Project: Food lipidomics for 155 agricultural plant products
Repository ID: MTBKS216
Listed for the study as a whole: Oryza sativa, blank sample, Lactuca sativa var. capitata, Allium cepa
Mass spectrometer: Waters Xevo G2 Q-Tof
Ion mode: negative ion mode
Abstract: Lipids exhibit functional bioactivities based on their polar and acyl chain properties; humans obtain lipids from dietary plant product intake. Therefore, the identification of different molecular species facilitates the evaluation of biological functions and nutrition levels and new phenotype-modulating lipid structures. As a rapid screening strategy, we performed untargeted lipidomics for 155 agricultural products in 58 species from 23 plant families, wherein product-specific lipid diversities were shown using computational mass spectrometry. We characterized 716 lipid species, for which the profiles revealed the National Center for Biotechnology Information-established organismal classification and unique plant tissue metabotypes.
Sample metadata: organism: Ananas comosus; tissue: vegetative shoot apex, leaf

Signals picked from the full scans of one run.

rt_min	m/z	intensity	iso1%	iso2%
3.16	833.508	3.2e2	-	-
3.16	952.518	2.5e2	-	-
3.16	791.531	6.3e2	-	-
3.16	144.881	4.9e2	-	-
3.17	835.515	8.4e2	-	-
3.17	789.514	6.0e2	50	-
3.17	852.514	5.3e2	-	-
3.17	320.719	4.4e2	-	-
3.17	121.043	2.4e2	-	-
3.18	610.393	7.2e2	-	-
3.18	182.835	2.0e2	-	-
3.18	199.806	5.7e2	-	-
3.18	107.026	2.5e2	-	-
3.18	771.501	2.2e2	-	-
3.19	197.810	8.6e2	-	-
3.19	671.458	6.0e2	-	-
3.20	173.010	4.6e2	-	-
3.20	162.843	2.3e2	-	-
3.22	864.553	4.4e2	-	-
3.23	993.566	3.3e2	-	-
3.23	673.479	3.0e2	-	-
3.23	123.057	2.1e2	-	-
3.24	810.489	3.8e2	-	-
3.26	637.442	3.8e2	-	-
3.29	226.903	4.2e2	-	-
3.29	337.059	3.5e2	-	-
3.29	121.035	2.0e2	-	-
3.30	665.419	6.1e2	-	-
3.30	191.025	6.0e2	-	-
3.30	840.547	3.3e2	-	-
3.30	159.973	3.0e2	-	-
3.30	136.052	2.9e2	-	-
3.32	703.468	4.1e2	-	-
3.33	142.886	4.1e2	-	-
3.33	666.413	4.0e2	-	-
3.33	855.534	3.3e2	-	-
3.33	221.845	2.4e2	-	-
3.34	669.461	6.9e2	-	-
3.34	383.188	5.6e2	-	-
3.34	830.518	3.8e2	-	-
